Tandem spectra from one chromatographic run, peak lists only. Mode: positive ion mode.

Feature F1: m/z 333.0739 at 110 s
ABUNDANT, 30-100% | 149.0551
LESS ABUNDANT, 5-30% | 221.0896 203.0377 201.0319 169.0036 150.0606 141.0077
LOW ABUNDANCE, 0-5% | 331.1629 315.1244 268.1394 253.1180 199.0081 178.9707 159.0494 142.9402

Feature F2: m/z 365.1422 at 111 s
ABUNDANT, 30-100% | 346.0399 324.2149 282.9580 269.0314 268.9122 171.0657 164.9187 133.0859

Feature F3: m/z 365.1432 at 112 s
ABUNDANT, 30-100% | 349.1369 348.0794 347.0182 319.9471 316.8565 298.9622 277.0365 270.9219 262.9747 253.0614 180.1791 174.9656 171.0604

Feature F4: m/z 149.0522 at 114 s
ABUNDANT, 30-100% | 121.0214 105.0301 98.9957

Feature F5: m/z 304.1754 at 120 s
ABUNDANT, 30-100% | 304.1781
LESS ABUNDANT, 5-30% | 302.1994 245.0968 229.0711 227.0882 162.0201 143.0649 125.0582
LOW ABUNDANCE, 0-5% | 302.1028 298.0557 287.1834 284.0623 260.0917 257.0303 254.0414 242.1527 238.0452 234.0291 230.0487 228.0960 226.0571 219.0125 210.9488 209.0897 205.9431 203.0211 202.0156 199.0914 183.0962 181.0876 176.0726 133.0606 111.1136 97.0585 86.0260 85.0218

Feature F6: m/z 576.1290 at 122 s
ABUNDANT, 30-100% | 415.0834 397.0700
LESS ABUNDANT, 5-30% | 416.0831 398.0736 345.1124 327.0988 254.0312 236.0181 218.0104 214.0204 192.0309 180.0630
LOW ABUNDANCE, 0-5% | 536.8804 532.1164 476.0822 459.2109 454.1891 440.1160 420.0830 419.1855 417.0911 415.0351 413.2080 399.0739 397.1902 395.0965 377.0030 371.0858 353.1058 328.0931 322.1713 285.0967 277.0406 242.1423 210.0427 120.0025

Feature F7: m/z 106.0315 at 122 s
ABUNDANT, 30-100% | 106.0327 95.0433
LESS ABUNDANT, 5-30% | 96.9912

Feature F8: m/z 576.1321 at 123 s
ABUNDANT, 30-100% | 415.0797
LESS ABUNDANT, 5-30% | 516.6085 417.0793 416.0805 398.0678 397.0688 355.9765 340.0753 327.1004 301.0832 280.1115 254.0285 236.0236 180.0590 149.0542
LOW ABUNDANCE, 0-5% | 557.7339 502.1281 463.1214 399.0769 383.1168 371.0984 368.1026 365.1332 358.0583 345.0927 337.0217 309.0981 276.0960 259.0002 240.0118 235.0740 216.9133 210.8858 192.0273 185.0898 117.0302

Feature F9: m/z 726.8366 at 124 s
ABUNDANT, 30-100% | 726.8380
LESS ABUNDANT, 5-30% | 724.9848 724.3256 722.0411 718.8483 717.8297 699.6817 690.1240 686.0344 683.8036 683.0500 669.7882 639.7554 555.7722 544.0161 541.9949 541.1582 532.9886 516.2009 483.0123 469.0316 465.5556 461.7481 456.2176 439.1305 388.1513 384.2004 365.9769 337.9573 315.1376 290.0047 287.1386 272.0954 266.0403 242.0013 225.0424

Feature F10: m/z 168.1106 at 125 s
ABUNDANT, 30-100% | 168.1090
LESS ABUNDANT, 5-30% | 153.0878 143.9915 122.0644 84.9534
LOW ABUNDANCE, 0-5% | 158.9883 141.1193 139.1116 124.0409 83.0675

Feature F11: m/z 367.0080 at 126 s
ABUNDANT, 30-100% | 365.1350
LESS ABUNDANT, 5-30% | 367.0040 347.0719 322.1097 321.1247 321.0070 279.9791 270.0272 252.0652 249.0988 238.8906 237.0256 210.9492 193.0952 192.0862 189.0540 187.0001 177.0591 130.0451 122.0239 108.0477 104.9928 86.0056 81.0643

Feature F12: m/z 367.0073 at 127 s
ABUNDANT, 30-100% | 365.1343 122.0231
LESS ABUNDANT, 5-30% | 332.9921 317.0973 295.0611 290.1223 279.9812 265.0606 260.0602 251.1089 249.1343 243.0942 236.8895 226.1158 203.0819 181.0457 163.9817 137.9798 125.0877 101.0532

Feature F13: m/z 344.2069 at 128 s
ABUNDANT, 30-100% | 344.2068
LESS ABUNDANT, 5-30% | 280.0536 241.0991 221.1248 164.0828 163.0753 125.0585 105.0283
LOW ABUNDANCE, 0-5% | 342.0511 329.1611 327.2058 326.1606 325.1245 284.1296 273.0477 254.8709 252.0205 247.1344 247.0658 239.0000 223.0294 210.0659 209.1525 184.1070 183.0656 174.0481 167.0719 166.0889 165.0821 157.0358 149.0578 147.0789 137.0165 123.0392 109.9935 85.0179

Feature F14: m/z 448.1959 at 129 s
ABUNDANT, 30-100% | 448.1953
LESS ABUNDANT, 5-30% | 406.1748 302.1179 301.1381 284.1184 259.1158
LOW ABUNDANCE, 0-5% | 430.1855 429.9777 415.1410 392.1193 391.0969 328.0263 305.0842 302.1958 298.2245 281.1148 272.0861 260.1238 257.0944 253.0463 251.1384 235.1321 235.0190 234.0903 230.0885 220.9955 208.2165 207.0207 205.0875 202.0928 196.0729 187.1082 185.0701 140.0444 132.9037 113.0284

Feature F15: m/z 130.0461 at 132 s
ABUNDANT, 30-100% | 130.0459 84.0394
LESS ABUNDANT, 5-30% | 83.0554
LOW ABUNDANCE, 0-5% | 88.9749 87.0377 83.9616

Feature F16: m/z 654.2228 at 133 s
ABUNDANT, 30-100% | 265.1174 208.0407
LESS ABUNDANT, 5-30% | 390.1114 373.0854 266.1210 248.0913 247.1064 209.0442 190.0484 184.0403 130.0458 129.0621 113.9961
LOW ABUNDANCE, 0-5% | 391.1148 166.0307 147.0740 136.0731

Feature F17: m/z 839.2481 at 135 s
ABUNDANT, 30-100% | 390.1126 208.0406 184.0401
LESS ABUNDANT, 5-30% | 836.8428 743.2007 606.1755 561.9263 450.1398 412.0970 391.1161 382.1203 374.0873 373.0826 350.0890 284.0751 234.0822 217.0652 207.0745 191.0594 190.0473 113.9990
LOW ABUNDANCE, 0-5% | 779.2118 601.7575 547.6989 531.1257 523.1547 505.2661 396.0641 375.1403 373.9879 285.0866 206.0262 200.9992 166.0316 113.9824 77.0311

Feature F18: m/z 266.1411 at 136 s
ABUNDANT, 30-100% | 266.1379 207.0645
LESS ABUNDANT, 5-30% | 248.1202 208.0649 176.0884 158.0783 130.0448 123.0413 85.0224
LOW ABUNDANCE, 0-5% | 264.1413 249.1116 248.0892 247.9292 243.9014 233.0143 224.0348 193.9267 181.0105 175.1078 174.9621 169.0542 153.9992 152.0298 147.0780 136.9266 134.0397 105.0288 84.0393

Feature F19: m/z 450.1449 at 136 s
ABUNDANT, 30-100% | 390.1134 350.0823 234.0880 217.0641 207.0745 184.0384 144.0069
LESS ABUNDANT, 5-30% | 405.1190 392.1063 391.3043 391.1153 374.0954 373.0836 356.1277 351.0810 274.1335 253.1409 244.0756 237.1492 235.0841 234.1203 221.1249 218.0592 208.0790 208.0291 205.0582 190.0482 186.0566 175.0487 171.0704 168.0468 149.0672 141.0683 140.0677 140.0430 113.0290

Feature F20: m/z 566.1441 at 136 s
ABUNDANT, 30-100% | 208.0428 190.0469 184.0419 113.9947
LESS ABUNDANT, 5-30% | 534.1369 493.9120 390.1272 373.0707 361.0861 360.0794 341.1793 337.0994 323.1897 287.0977 245.2019 243.1196 209.0442 207.0704 207.0235 186.0378 185.0581 166.0451 166.0257 114.9985
LOW ABUNDANCE, 0-5% | 452.1845 449.2163 387.0836 365.1505 360.1464 338.8391 337.1357 299.1081 290.0408 283.0036 218.0394 115.9912

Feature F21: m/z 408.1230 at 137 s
ABUNDANT, 30-100% | 391.1006 347.1065 297.0535
LESS ABUNDANT, 5-30% | 408.1225 373.0877 366.0975 363.0891 357.1226 338.1074 323.1949 313.1209 298.0534 286.0934 279.0423 277.2606 261.0637 255.0655 253.0670 247.0695 227.1316 223.0476 213.1464 213.0690 208.0776 195.1382 190.0282 189.2411 184.0410 166.1307 161.0691 149.0841 144.0049 139.0186 136.0734 113.0234 107.0443

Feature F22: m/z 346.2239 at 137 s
ABUNDANT, 30-100% | 346.2250 169.0875
LESS ABUNDANT, 5-30% | 328.2163 326.0548 323.0251 275.9971 269.1291 262.9877 247.0714 243.0939 235.0559 232.9828 213.0689 208.0281 195.1364 187.0783 185.1110 181.0039 172.0869 166.0268 163.0738 158.0625 156.0166 154.0479 153.0485 151.0820 149.0219 122.0197 116.0650 109.0571 107.0801 107.0450 86.0909

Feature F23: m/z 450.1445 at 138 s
ABUNDANT, 30-100% | 350.0798 234.0865 217.0625 207.0738 144.0078
LESS ABUNDANT, 5-30% | 390.1105 352.0854 351.0854 235.0901 184.0408 140.0420 101.0659
LOW ABUNDANCE, 0-5% | 391.1149 356.1269 316.0983 218.0659 208.0787 171.0746 146.0064 113.0316 100.0346

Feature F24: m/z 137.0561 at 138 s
ABUNDANT, 30-100% | 137.0551
LESS ABUNDANT, 5-30% | 95.0417

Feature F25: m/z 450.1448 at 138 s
ABUNDANT, 30-100% | 350.0818 234.0861 217.0623 207.0750 144.0083
LESS ABUNDANT, 5-30% | 450.1442 390.1107 352.0774 351.0840 235.0882 184.0413 171.0779 145.0104 140.0428 101.0653 100.0341
LOW ABUNDANCE, 0-5% | 391.1108 218.0648 189.0668 179.0799 113.0309

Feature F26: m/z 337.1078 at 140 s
ABUNDANT, 30-100% | 337.1045
LOW ABUNDANCE, 0-5% | 335.1862 335.0826 328.7304 326.3744 319.0830 318.0762 306.1214 294.0372 292.1035 275.0892 263.1075 244.0978 238.0062 234.0891 216.0621 208.1052 199.0222 191.1143 184.0652 179.0139 178.0834 171.0728 171.0347 169.9483 165.0536 159.1992 159.1163 158.8679 143.1034 137.0523 135.0751 85.0231

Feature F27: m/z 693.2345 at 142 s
ABUNDANT, 30-100% | 305.1344 304.1281
LESS ABUNDANT, 5-30% | 500.1538 390.1069 373.0837 345.1094 287.1042 286.1102 208.0423 190.0447 184.0368 159.0621 158.0571 147.0722 130.0593 129.0633
LOW ABUNDANCE, 0-5% | 668.5100 633.6110 623.0998 612.9565 560.6385 337.0941 326.1206 321.0952 306.1479 269.0955 259.1148 247.1329 235.0977 150.0840 120.0772 113.9969

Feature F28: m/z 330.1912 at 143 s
ABUNDANT, 30-100% | 330.1924
LESS ABUNDANT, 5-30% | 154.0842 151.0719 149.0575 123.0758 85.0222
LOW ABUNDANCE, 0-5% | 328.1833 320.0521 312.1632 310.1175 304.0364 290.1049 283.1283 272.1505 272.1172 271.1248 269.2473 253.1049 229.1323 225.0616 223.0921 211.0566 207.1304 207.0731 188.0410 178.0573 172.1324 171.0640 170.0443 169.0874 163.0730 156.0721 154.0666 153.0805 111.0982 76.0055

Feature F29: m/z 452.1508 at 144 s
ABUNDANT, 30-100% | 452.1502 300.1655
LESS ABUNDANT, 5-30% | 332.1320 331.1288 301.1675 286.1459 285.1408 152.0872
LOW ABUNDANCE, 0-5% | 409.1758 350.0753 332.1559 330.1289 302.1469 299.1597 282.1515 277.1490 257.1425 182.0605 165.0920 149.0785 136.0754

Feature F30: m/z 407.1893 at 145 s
ABUNDANT, 30-100% | 407.1890
LESS ABUNDANT, 5-30% | 349.1839
LOW ABUNDANCE, 0-5% | 391.1034 361.1212 350.2013 348.1073 347.1102 324.1272 316.0444 289.1088 285.1570 270.1301 265.1280 252.0402 249.9933 244.1279 231.1501 229.1221 226.0717 225.1066 202.0670 201.0618 187.1037 177.1324 167.1045 166.0310 163.1514 163.0216 162.0497 143.0477 140.0653 139.0861 122.0250 119.0806 107.0799 84.0377

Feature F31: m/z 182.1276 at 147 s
ABUNDANT, 30-100% | 182.1268
LESS ABUNDANT, 5-30% | 166.0908 164.1084 159.9639 141.9561 140.0262 139.0689 124.0997 109.0587 89.0548
LOW ABUNDANCE, 0-5% | 137.0961 130.9595 111.9451 93.0626 91.0409

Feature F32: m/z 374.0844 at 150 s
ABUNDANT, 30-100% | 374.0865 198.0504
LESS ABUNDANT, 5-30% | 372.1106 293.1522 199.0525 199.0170 149.0548
LOW ABUNDANCE, 0-5% | 372.2446 292.1544 200.0198 197.1163

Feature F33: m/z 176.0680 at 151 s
ABUNDANT, 30-100% | 176.0687 130.0609
LESS ABUNDANT, 5-30% | 174.0598 167.0453 142.0221 131.0653 117.0657
LOW ABUNDANCE, 0-5% | 118.9387 113.0630 108.9720

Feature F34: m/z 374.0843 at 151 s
ABUNDANT, 30-100% | 198.0505
LESS ABUNDANT, 5-30% | 374.0815 372.1260 355.1770 340.2188 328.7146 292.1445 283.0260 281.8814 250.0867 223.1112 201.9468 199.0511 197.1148 150.0621 149.0545 141.0910
LOW ABUNDANCE, 0-5% | 358.0077 347.1374 328.9962 285.1225 279.0915 260.9789 246.9111 229.1526 211.0234 203.0736 201.0237 199.0207 198.1064 189.0653 181.0884 157.0955 142.9356 133.0630 121.0958

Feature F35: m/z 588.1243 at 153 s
ABUNDANT, 30-100% | 588.1238 412.0949
LESS ABUNDANT, 5-30% | 414.0975 413.0992 369.1129 368.1092 274.0316 273.0292
LOW ABUNDANCE, 0-5% | 409.0876 277.1354 229.0543 204.0826 184.0522

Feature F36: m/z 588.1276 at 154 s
ABUNDANT, 30-100% | 413.1003 412.0934
LESS ABUNDANT, 5-30% | 585.2885 585.1918 564.7654 506.1014 466.1785 451.2006 445.2520 414.9843 414.0662 404.0344 394.0840 392.0882 382.1488 374.1095 368.0951 365.9084 365.1569 341.1501 337.0991 331.1144 322.1261 295.0219 291.0367 283.0732 273.0312 238.1164 229.0556 218.0089 204.0871 198.1490 197.0831 162.0502 147.0239 136.8953

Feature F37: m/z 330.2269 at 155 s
ABUNDANT, 30-100% | 330.2300 328.2151 149.0557
LESS ABUNDANT, 5-30% | 312.1548 282.1824 183.1203 169.0976 167.0998 155.1159 150.0593 149.0898 147.0734 133.0974 129.0631 99.0429
LOW ABUNDANCE, 0-5% | 328.0860 319.0343 287.9533 280.0105 244.0712 197.1115 197.0560 191.1052 184.1219 184.0322 181.0881 178.0571 175.0977 163.1160 157.0500 151.1094 148.1155 125.0384 123.1161 105.0284 79.0502

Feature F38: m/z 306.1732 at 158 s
ABUNDANT, 30-100% | 306.1728
LESS ABUNDANT, 5-30% | 288.1329 276.1311 264.0760 247.0909 241.0925 237.0836 224.1076 219.0286 217.1238 213.1495 206.0846 205.0778 203.0684 199.0917 193.1222 185.1106 179.1521 173.0605 168.1068 159.0826 149.0385 145.1057 145.0722 139.1026 134.0555 131.0431 125.0559 111.1116 105.0615 93.0636 85.0182
LOW ABUNDANCE, 0-5% | 304.2125 189.0564 130.0831 127.0367

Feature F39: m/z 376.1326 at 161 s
ABUNDANT, 30-100% | 376.1297 227.0844 226.0996 149.0555
LESS ABUNDANT, 5-30% | 374.2242 361.1441 358.2012 330.1266 328.0088 315.1246 313.0865 311.1878 281.2199 279.1608 271.0567 269.9633 262.0582 228.0873 219.1293 215.7569 215.1360 213.0783 209.0948 209.0712 185.1170 169.1120 167.1092 161.0689 159.1130 158.0412 144.0488 140.0688 137.0563 125.0546 123.0405 105.0330

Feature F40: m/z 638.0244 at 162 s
ABUNDANT, 30-100% | 638.0240
LESS ABUNDANT, 5-30% | 632.6981 632.3546 613.3800 572.3200 543.3270 515.7715 515.2690 486.3055 331.1600 313.1519 285.1573 232.0927 214.0856 187.1031 145.0573
LOW ABUNDANCE, 0-5% | 633.9981 632.0185 629.3185 620.3350 619.2187 613.8792 609.3399 590.0051 570.3379 528.6606 487.3019 444.2366 417.1022 337.1049 303.1642 276.1665 159.1114 86.0907

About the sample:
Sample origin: Homo sapiens
Acquired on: maXis
Material: urine
Clinical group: healthy
Study: DrugMetabolism
MassIVE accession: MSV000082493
